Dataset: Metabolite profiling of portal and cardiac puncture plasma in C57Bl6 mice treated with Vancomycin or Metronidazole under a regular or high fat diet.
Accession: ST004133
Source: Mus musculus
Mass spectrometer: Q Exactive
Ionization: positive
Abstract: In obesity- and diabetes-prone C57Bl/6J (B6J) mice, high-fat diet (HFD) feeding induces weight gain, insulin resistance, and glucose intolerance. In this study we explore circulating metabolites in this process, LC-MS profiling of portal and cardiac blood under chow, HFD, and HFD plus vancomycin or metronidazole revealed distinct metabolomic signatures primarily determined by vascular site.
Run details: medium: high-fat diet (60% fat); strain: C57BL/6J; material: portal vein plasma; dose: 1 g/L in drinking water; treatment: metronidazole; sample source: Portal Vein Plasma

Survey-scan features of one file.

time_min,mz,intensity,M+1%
2.31,438.376,3.6e5,29
2.31,259.236,3.0e5,-
2.31,191.127,2.7e5,-
2.31,394.223,2.6e5,-
2.31,345.142,2.5e5,-
2.31,328.318,2.4e5,-
2.31,263.147,2.2e5,-
2.31,154.085,2.2e5,-
2.31,161.131,1.8e5,-
2.31,386.225,1.8e5,-
2.32,226.179,2.8e6,15
2.32,153.090,1.2e6,13
2.32,224.184,8.2e5,12
2.32,246.058,7.9e5,13
2.32,131.106,5.9e5,-
2.32,105.090,4.3e5,-
2.32,377.168,4.2e5,29
2.32,217.161,4.0e5,-
2.32,346.145,3.5e5,-
2.32,452.391,3.3e5,-
2.32,73.064,2.8e5,-
2.32,466.407,2.6e5,-
2.32,289.246,2.2e5,-
2.32,300.287,2.1e5,-
2.32,615.427,2.8e6,32
2.32,200.163,3.3e5,-
2.32,224.090,2.6e5,-
2.32,319.126,2.4e5,-
2.32,252.215,2.0e5,-
2.32,145.060,1.9e5,-
2.33,279.091,7.4e5,23
2.33,189.062,2.2e5,-
2.33,253.052,5.8e5,-
2.33,230.174,5.8e5,19
2.33,232.068,5.2e5,-
2.33,212.163,4.7e5,14
2.33,159.101,3.4e5,-
2.33,370.059,2.9e5,-
2.33,144.981,2.5e5,-
2.33,378.199,2.2e5,-
2.34,424.360,3.5e5,26
2.34,249.031,1.9e5,-
2.34,186.148,2.3e5,-
2.35,244.225,3.0e5,16
2.35,276.128,2.5e5,-
2.35,210.111,1.8e5,-
2.35,139.075,6.8e5,11
2.35,342.064,6.8e5,14
2.36,274.076,1.8e6,9
2.36,191.106,4.9e5,14
2.36,242.173,3.1e5,12
2.37,424.303,8.0e5,25
2.37,302.230,5.6e5,18
2.37,149.026,5.5e5,-
2.37,198.148,3.3e5,13
2.37,174.050,6.5e5,16
2.37,407.276,2.7e5,-
2.38,361.137,1.7e6,22
2.38,217.055,6.8e5,-
2.38,216.158,6.4e5,-
2.38,128.045,3.7e5,-
2.38,389.266,2.5e5,27
2.38,203.076,5.4e5,8
2.39,172.071,2.0e6,-
2.39,212.091,2.2e5,-
2.40,171.148,1.7e6,10
2.40,172.132,5.0e5,9
2.41,144.981,2.0e5,-
2.43,288.215,9.5e5,16
2.43,184.132,3.8e5,-
2.43,219.021,3.4e5,12
2.43,219.173,2.9e5,-
2.43,172.071,2.0e6,-
2.43,202.143,4.2e5,-
2.43,286.210,2.5e5,-
2.44,137.070,3.9e5,8
2.44,86.096,5.2e5,-
2.44,144.981,2.9e5,-
2.44,190.085,1.7e5,-
2.46,428.325,2.1e5,-
2.47,431.274,4.1e5,-
2.47,355.260,6.8e5,27
2.47,682.121,3.3e5,-
2.47,683.127,2.5e5,-
2.47,173.164,1.7e5,-
2.48,373.271,2.2e6,24
2.48,132.101,2.1e6,-
2.48,216.194,1.1e6,12
2.48,274.199,7.5e5,16
2.48,332.252,4.7e5,-
2.48,269.184,3.1e5,-
2.48,258.095,2.4e5,-
2.48,427.322,1.2e6,-
2.48,256.189,2.2e5,-
2.50,172.071,2.0e6,-
2.51,258.058,1.6e6,12
2.52,170.117,6.8e5,-
2.53,242.173,3.3e5,-
2.54,235.168,9.2e5,18
2.54,188.127,3.6e5,14
2.54,128.106,2.5e5,-
2.56,171.075,5.1e5,-
2.57,114.029,1.8e5,-
2.57,200.091,1.7e5,-
2.57,251.183,1.9e5,20
2.58,172.063,1.9e5,-
2.59,177.090,1.0e6,12
2.59,156.101,9.0e5,-
2.60,113.034,5.3e5,-
2.60,260.184,2.2e5,21
2.62,247.053,6.0e5,12
2.62,128.045,7.1e5,-
2.63,135.080,4.1e5,-
2.63,113.034,7.1e5,-
2.64,299.146,4.4e5,17
2.64,250.986,3.1e5,-
2.65,74.096,9.1e5,-
2.65,338.047,5.1e5,-
2.65,173.068,3.7e5,-
2.65,228.158,2.9e5,-
2.65,165.075,2.8e5,-
2.65,501.051,1.9e5,-
2.65,117.090,1.8e5,-
2.65,223.025,6.3e5,7
2.65,295.046,1.9e5,-
2.66,342.042,1.7e5,-
2.66,193.142,9.0e5,-
2.68,151.005,7.1e5,-
2.68,784.659,2.1e5,-
2.69,135.101,3.8e5,-
2.71,219.075,7.1e5,-
2.72,194.080,3.7e5,-
2.72,200.127,3.0e5,-
2.72,221.091,2.0e5,-
2.77,340.045,4.4e5,-
2.77,234.086,3.9e5,-
2.77,709.066,2.6e5,-
2.77,189.061,1.9e5,-
2.77,177.042,1.8e5,-
2.77,259.187,3.1e5,-
2.79,74.096,9.8e5,-
2.80,174.111,6.4e5,-
2.80,263.104,5.0e5,15
2.80,74.060,4.0e5,-
2.80,233.090,2.9e5,-
2.80,186.111,2.2e5,-
2.82,128.053,2.8e5,-
2.82,243.096,4.4e5,-
2.82,201.101,2.9e5,-
2.82,237.168,2.7e5,-
2.84,292.163,3.3e5,-
2.84,217.055,1.1e6,-
2.84,174.050,8.8e5,-
2.84,229.096,2.5e5,-
2.86,294.138,2.6e5,12
2.86,700.566,2.4e5,49
2.87,130.060,2.9e5,-
2.87,181.052,4.3e5,-
2.88,165.111,3.2e5,-
2.89,205.096,2.1e5,-
2.89,266.057,1.8e5,-
2.93,137.070,4.3e5,-
2.94,221.120,8.6e5,10
2.94,144.981,2.2e5,-
2.95,711.063,4.8e5,-
2.96,99.043,3.2e5,8
2.98,81.033,2.9e5,-
2.98,117.054,5.1e5,-
3.00,179.127,4.6e5,-
3.00,444.054,2.9e5,-
3.00,262.036,2.8e5,-
3.00,448.048,2.4e5,-
3.00,337.173,2.3e5,-
3.02,74.096,8.2e5,-
3.02,133.049,1.9e5,-
3.05,97.039,6.6e5,-
3.06,111.055,6.3e5,-
3.06,713.060,5.5e5,-
3.06,715.057,5.0e5,-
3.06,203.076,3.2e5,11
3.06,128.045,2.9e5,-
3.06,285.045,2.0e5,-
3.07,355.260,5.2e5,29
3.07,446.051,3.4e5,-
3.07,246.078,2.5e5,-
3.07,277.116,1.8e5,-
3.07,499.054,2.5e5,-
3.08,117.054,4.7e5,-
3.08,287.214,3.1e5,-
3.08,144.981,2.8e5,-
3.08,146.979,2.0e5,-
3.08,348.124,3.0e5,-
3.10,245.075,2.3e6,-
3.10,347.121,1.7e6,-
3.10,208.096,7.2e5,-
3.10,336.050,2.9e5,-
3.10,717.055,2.8e5,-
3.10,454.349,1.8e5,-
3.10,286.210,2.0e6,-
3.10,212.163,7.3e5,-
3.10,114.037,4.1e5,-
3.11,373.271,7.1e5,-
3.11,497.057,1.8e5,-
3.12,100.075,1.2e6,-
3.12,111.055,9.9e5,7
3.13,245.093,3.2e5,-
3.13,374.274,1.9e5,-
3.16,100.075,1.8e6,-
3.16,269.184,1.1e6,16
3.16,131.117,5.0e5,-
3.16,668.453,2.6e5,-
3.17,160.096,2.9e6,9
3.17,251.101,9.5e5,14
3.17,331.268,2.2e5,-
3.17,166.085,2.2e5,-
3.17,427.322,7.8e5,-
3.18,76.272,3.8e5,-
3.18,86.096,3.3e5,-
3.19,111.055,1.0e6,-
3.19,142.085,3.3e5,-
3.19,194.047,2.9e5,-
3.21,100.075,1.6e6,-
3.21,224.090,1.1e6,-
3.22,178.085,2.3e5,-
3.22,111.055,6.3e5,-
3.22,76.272,4.2e5,-
3.22,76.271,2.9e5,-
3.23,291.168,1.3e6,18
3.23,182.080,1.8e5,16
3.23,223.153,7.2e5,-
3.24,708.445,2.7e5,41
3.26,687.166,3.8e5,-
3.27,732.524,1.7e5,-
3.27,76.272,3.9e5,-
3.27,74.351,2.8e5,-
3.27,74.350,1.8e5,-
3.28,74.096,6.9e5,-
3.28,688.169,1.7e5,27
3.28,685.168,1.1e6,42
3.29,731.521,4.6e5,-
3.29,124.086,2.1e6,-
3.31,124.086,2.8e6,-
3.31,76.271,2.4e5,-
3.33,74.351,4.0e5,-
3.33,632.166,2.4e6,44
3.33,652.148,1.8e6,37
3.33,614.176,9.6e5,37
3.33,667.179,7.2e5,-
3.33,700.132,5.7e5,-
3.33,657.198,5.2e5,48
3.33,665.164,4.1e5,40
3.33,619.158,3.4e5,33
3.33,146.080,2.6e5,-
3.33,685.139,2.1e5,-
3.33,648.161,2.1e5,-
3.33,678.169,1.9e5,-
3.33,655.152,1.8e5,-
3.33,612.248,1.7e5,-
3.34,702.129,1.9e5,-
3.34,654.126,4.0e5,-
3.35,74.351,3.9e5,-
3.35,611.245,3.9e5,-
3.35,649.168,2.4e5,-
3.35,668.181,2.3e5,-
3.36,199.143,9.3e5,-
3.36,144.981,5.3e5,-
3.36,146.979,2.6e5,-
3.36,74.350,2.4e5,-
3.37,74.351,3.7e5,-
3.37,631.157,4.8e5,-
3.37,76.272,2.3e5,-
3.38,684.137,6.2e5,-
3.38,654.147,4.7e5,-
3.38,701.136,2.4e5,-
3.38,686.135,2.1e5,31
3.40,74.096,6.3e5,-
3.40,774.213,3.7e5,-
3.40,668.142,1.8e6,31
3.40,74.351,3.6e5,-
3.40,165.111,6.2e5,-
3.40,114.091,3.4e5,10
3.40,125.090,2.5e5,-
3.40,698.208,2.2e5,-
3.42,74.351,2.9e5,-
3.42,667.135,1.8e6,-
3.42,74.096,7.3e5,-
3.42,697.205,4.6e5,-
3.42,214.084,1.8e5,-
3.43,651.138,2.8e5,-
3.44,74.096,7.4e5,-
3.44,666.126,4.2e5,-
3.44,674.129,2.1e5,-
3.45,702.103,2.0e5,-
3.46,159.050,2.9e6,-
3.46,669.131,4.5e5,-
3.47,703.134,5.4e5,40
3.47,74.060,2.4e5,-
3.47,131.533,4.3e5,-
3.47,223.987,3.9e5,-
3.47,146.979,2.8e5,-
3.47,111.020,2.5e5,-
3.47,190.052,2.3e5,-
3.50,144.065,2.3e5,-
3.50,192.068,2.3e5,-
3.50,650.132,3.6e5,-
3.51,208.063,1.1e6,-
3.55,238.106,2.8e5,-
3.55,114.054,2.8e5,-
3.55,500.246,2.1e5,-
3.55,211.188,9.6e5,11
3.56,132.065,2.4e5,-
3.56,131.056,1.7e5,-
3.57,281.194,2.5e5,17
3.57,181.032,2.8e5,-
3.59,211.070,2.5e5,-
3.60,188.065,4.9e5,8
3.60,254.100,4.6e5,14
3.61,231.071,8.4e5,7
3.61,121.067,1.7e5,-
3.62,116.045,1.7e6,3
3.63,131.056,1.8e5,-
3.64,160.054,3.1e5,-
3.64,176.037,1.0e6,4
3.65,250.986,3.1e5,-
3.66,123.050,1.7e5,-
3.67,176.037,1.1e6,-
3.68,129.065,5.0e5,-
3.68,123.050,2.5e5,-
3.69,240.034,1.1e6,7
3.69,369.349,2.2e5,33
3.69,162.021,2.0e5,-
3.69,275.104,1.7e5,-
3.70,726.141,3.5e5,41
3.71,129.065,5.3e5,-
3.71,86.096,2.3e5,-
3.71,134.026,3.2e5,-
3.72,247.091,8.2e5,-
3.72,115.050,4.9e5,-
3.72,79.021,4.4e5,-
3.73,226.142,1.9e5,-
3.73,210.113,2.8e5,-
3.74,193.087,2.2e5,-
3.75,147.076,5.8e5,-
3.75,124.058,2.7e6,4
3.75,486.230,2.2e5,-
3.76,130.049,1.4e6,-
3.76,144.981,5.3e5,-
3.76,146.979,3.2e5,-
3.77,129.065,6.3e5,-
3.77,263.104,4.7e5,-
3.78,185.127,7.2e5,-
3.78,199.107,2.1e5,-
3.78,314.085,2.1e5,-
3.78,153.040,2.0e5,-
3.79,123.050,2.3e5,-
3.83,248.111,2.5e5,-
3.84,209.137,1.0e6,11
3.84,168.122,7.2e5,8
3.84,159.075,2.9e5,-
3.84,132.065,2.2e5,-
3.84,162.075,2.2e5,-
3.87,175.086,1.7e6,-
3.88,175.086,1.9e6,-
3.88,230.101,2.6e5,13
3.89,133.085,2.7e5,-
3.89,89.059,2.3e5,-
3.90,176.089,1.9e5,-
3.93,162.054,2.9e5,-
3.93,86.060,2.3e5,-
3.95,498.285,8.4e5,-
3.99,146.059,1.1e6,9
3.99,139.049,8.1e5,-
3.99,480.275,7.9e5,29
3.99,250.092,5.4e5,-
3.99,499.289,2.6e5,-
3.99,448.334,2.2e5,-
4.00,755.553,3.3e5,52
4.00,121.039,3.2e5,-
4.03,284.205,2.8e5,-
4.03,267.178,6.0e5,-
4.05,107.052,1.7e5,-
4.06,133.060,2.5e6,-
4.07,214.084,1.9e5,-
4.10,183.075,2.8e5,-
4.10,188.073,9.9e5,10
4.10,194.047,9.1e5,-
4.10,327.137,2.8e5,-
4.10,178.052,2.5e5,-
4.11,133.054,1.8e5,-
4.12,116.053,7.9e5,-
4.12,130.049,9.9e5,6
4.13,74.096,1.4e6,-
4.13,717.158,5.3e5,43
4.13,146.055,3.9e5,-
4.13,474.840,3.0e5,-
4.13,700.131,2.0e5,-
4.13,715.117,1.8e5,71
4.13,616.171,7.1e5,42
4.13,669.174,6.7e5,39
4.13,679.121,3.3e5,-
